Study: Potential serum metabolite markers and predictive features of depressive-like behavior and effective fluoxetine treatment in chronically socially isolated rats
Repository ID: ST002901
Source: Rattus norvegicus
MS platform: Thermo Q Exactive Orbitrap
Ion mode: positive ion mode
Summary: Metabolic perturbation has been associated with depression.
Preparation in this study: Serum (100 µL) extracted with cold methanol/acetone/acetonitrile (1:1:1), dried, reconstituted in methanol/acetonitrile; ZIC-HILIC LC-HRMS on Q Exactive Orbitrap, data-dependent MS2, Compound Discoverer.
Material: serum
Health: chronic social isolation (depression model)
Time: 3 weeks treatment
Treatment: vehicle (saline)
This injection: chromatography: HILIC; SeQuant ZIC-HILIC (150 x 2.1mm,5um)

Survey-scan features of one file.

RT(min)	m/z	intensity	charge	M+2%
7.19	146.1172	1.4e5	-	-
7.19	518.3158	1.0e5	2	-
7.19	228.1953	9.3e4	-	-
7.19	100.1118	8.0e4	-	-
7.19	62.0368	5.7e4	-	-
7.19	384.3460	4.9e4	-	-
7.25	312.1102	1.5e6	1	3
7.25	179.0811	7.2e5	-	-
7.25	416.3360	6.3e5	1	-
7.25	386.2889	3.9e5	-	-
7.25	202.1434	2.5e5	-	-
7.25	129.1020	2.2e5	-	-
7.25	772.5820	2.0e5	-	-
7.25	203.1174	2.0e5	-	-
7.25	318.1242	2.0e5	-	-
7.25	168.1379	1.8e5	-	-
7.25	292.1567	8.7e4	-	-
7.25	254.1374	7.8e4	-	-
7.25	136.0755	4.1e4	-	-
7.25	199.1802	3.8e4	-	-
7.30	266.1380	1.4e6	-	-
7.30	146.0598	2.2e5	-	-
7.30	83.0684	2.1e5	-	-
7.30	124.0755	9.9e4	-	-
7.30	170.0809	5.0e4	-	-
7.35	244.1538	1.6e6	-	-
7.35	174.1234	1.0e6	-	-
7.35	267.1445	8.8e5	-	-
7.35	280.1536	6.5e5	-	-
7.35	770.5632	4.4e5	1	-
7.35	388.3049	4.1e5	1	-
7.35	88.0755	3.6e5	-	-
7.35	118.1224	2.9e5	-	-
7.35	328.2108	2.0e5	-	-
7.35	299.1380	1.7e5	-	-
7.35	261.1228	1.0e5	-	-
7.35	213.9824	7.2e4	-	-
7.35	172.1328	7.1e4	-	-
7.35	171.1376	6.4e4	-	-
7.35	239.1485	5.6e4	-	-
7.35	129.1384	4.8e4	-	-
7.35	120.0653	4.1e4	-	-
7.35	285.3336	4.1e4	-	-
7.35	168.1228	4.0e4	-	-
7.41	166.0530	5.2e5	-	-
7.41	224.0947	4.8e5	-	-
7.41	178.1435	4.0e5	-	-
7.41	174.1122	3.6e5	-	-
7.41	364.1381	3.4e5	-	-
7.41	186.1485	2.5e5	-	-
7.41	358.2576	1.8e5	-	-
7.41	833.5132	1.2e5	-	-
7.41	356.1331	1.1e5	-	-
7.41	540.3294	1.1e5	-	-
7.41	172.9560	4.4e4	-	-
7.41	202.0893	3.5e4	-	-
7.46	316.2110	7.8e5	-	-
7.46	360.2733	2.6e5	-	-
7.46	256.1091	1.8e5	1	-
7.46	126.0218	7.6e4	-	-
7.46	224.1275	6.0e4	-	-
7.46	135.0914	5.8e4	-	-
7.52	812.5414	1.6e6	1	15
7.52	233.1515	4.2e5	-	-
7.52	85.0281	3.5e5	-	-
7.52	173.0807	2.8e5	-	-
7.52	223.0517	2.4e5	-	-
7.52	162.1122	1.8e5	-	-
7.52	134.1173	1.2e5	-	-
7.52	810.5264	1.1e5	-	-
7.52	420.0406	9.6e4	-	-
7.52	840.5716	8.8e4	-	-
7.52	109.0222	7.7e4	-	-
7.52	153.1020	7.1e4	-	-
7.52	391.2833	4.3e4	-	-
7.52	137.9982	3.5e4	-	-
7.57	102.0912	1.2e6	-	-
7.57	476.2761	1.2e6	1	-
7.57	84.0806	1.1e6	-	-
7.57	356.2421	1.1e6	1	-
7.57	335.0210	1.1e6	1	-
7.57	414.9776	1.0e6	1	-
7.57	459.2494	9.3e5	1	-
7.57	255.0645	3.1e5	-	-
7.57	432.0042	3.0e5	-	-
7.57	441.2389	2.7e5	1	-
7.57	156.0652	2.7e5	-	-
7.57	99.0915	1.9e5	-	-
7.57	790.5567	1.6e5	1	-
7.57	349.0514	1.6e5	-	-
7.57	195.1225	1.5e5	-	-
7.57	287.2360	1.2e5	-	-
7.57	110.5215	1.2e5	-	-
7.57	181.9879	1.2e5	-	-
7.57	109.5214	1.1e5	-	-
7.57	125.0707	9.8e4	-	-
7.57	140.0105	8.0e4	-	-
7.57	540.8309	8.0e4	-	-
7.57	205.0169	7.0e4	-	-
7.57	112.0755	6.9e4	-	-
7.57	138.0911	6.3e4	-	-
7.57	210.1121	6.1e4	-	-
7.57	98.9840	5.2e4	-	-
7.57	226.0116	4.2e4	-	-
7.57	186.9807	3.9e4	-	-
7.57	130.0609	3.7e4	-	-
7.63	258.1078	1.7e6	-	-
7.63	319.1644	8.9e5	-	-
7.63	120.0806	6.9e5	-	-
7.63	452.2761	4.5e5	1	-
7.63	435.2495	4.4e5	1	-
7.63	332.2427	3.8e5	-	-
7.63	90.0911	2.5e5	-	-
7.63	417.2392	2.3e5	-	-
7.63	190.1434	2.2e5	-	-
7.63	114.0911	1.9e5	-	-
7.63	127.0863	1.7e5	-	-
7.63	302.1954	1.5e5	-	-
7.63	194.1172	1.5e5	-	-
7.63	151.0963	7.7e4	-	-
7.63	83.0749	4.6e4	-	-
7.63	85.0395	4.5e4	-	-
7.63	226.1069	4.2e4	-	-
7.63	421.2700	4.1e4	-	-
7.63	93.0446	4.0e4	-	-
7.63	214.1434	3.6e4	-	-
7.63	173.0203	3.3e4	-	-
7.63	71.0127	3.1e4	-	-
7.63	124.0887	3.0e4	-	-
7.69	156.1016	3.5e5	-	-
7.69	158.1537	2.6e5	-	-
7.69	200.1278	2.2e5	-	-
7.69	393.2388	1.5e5	-	-
7.69	457.2336	9.7e4	-	-
7.69	428.2761	9.7e4	-	-
7.69	152.0703	8.6e4	-	-
7.69	126.0660	5.9e4	-	-
7.69	263.2363	3.7e4	-	-
7.74	204.0863	1.7e6	-	-
7.74	160.1329	1.6e6	-	-
7.74	222.0968	1.1e6	-	-
7.74	83.0577	1.0e6	-	-
7.74	186.0758	8.1e5	-	-
7.74	123.0550	7.6e5	1	-
7.74	138.0547	6.0e5	-	-
7.74	144.0653	5.7e5	-	-
7.74	128.0704	5.6e5	-	-
7.74	88.0391	5.2e5	-	-
7.74	311.1593	3.4e5	-	-
7.74	276.0165	2.8e5	-	-
7.74	105.0422	2.5e5	-	-
7.74	126.0547	2.1e5	-	-
7.74	257.9316	2.1e5	-	-
7.74	259.9296	2.1e5	-	-
7.74	264.1258	2.1e5	-	-
7.74	141.1132	2.0e5	-	-
7.74	201.0866	1.5e5	-	-
7.74	168.0652	1.4e5	-	-
7.74	216.9051	1.4e5	-	-
7.74	94.0651	1.2e5	-	-
7.74	122.0268	1.0e5	-	-
7.74	89.5064	8.0e4	-	-
7.74	220.0998	5.8e4	-	-
7.74	96.0441	5.5e4	-	-
7.74	100.0720	4.9e4	-	-
7.74	184.0964	4.0e4	-	-
7.74	371.3144	3.2e4	-	-
7.79	110.0198	1.1e6	-	-
7.79	181.1080	9.5e5	-	-
7.79	399.3571	5.8e5	-	-
7.79	256.1172	5.1e5	-	-
7.79	130.1588	4.7e5	-	-
7.79	73.0759	4.4e5	-	-
7.79	130.0860	4.1e5	-	-
7.79	123.0852	3.9e5	1	-
7.79	102.1275	3.8e5	-	-
7.79	188.1278	3.6e5	-	-
7.79	141.1020	2.7e5	-	-
7.79	158.1173	2.3e5	-	-
7.79	330.2268	1.5e5	-	-
7.79	562.3422	1.4e5	2	-
7.79	124.0391	1.2e5	-	-
7.79	169.0968	1.2e5	-	-
7.79	88.1118	1.1e5	-	-
7.79	114.0548	9.9e4	-	-
7.79	256.2991	9.5e4	-	-
7.79	119.0894	9.0e4	-	-
7.79	133.0618	5.0e4	-	-
7.79	274.1641	3.3e4	-	-
7.85	102.0660	9.5e5	-	-
7.85	367.1489	9.0e5	-	-
7.85	371.3258	8.5e5	-	-
7.85	283.1103	7.8e5	-	-
7.85	85.0758	4.5e5	-	-
7.85	361.2724	3.5e5	1	-
7.85	114.0660	2.8e5	-	-
7.85	180.1016	8.9e4	-	-
7.85	230.1381	8.8e4	-	-
7.85	223.9878	7.6e4	-	-
7.85	60.0558	6.9e4	-	-
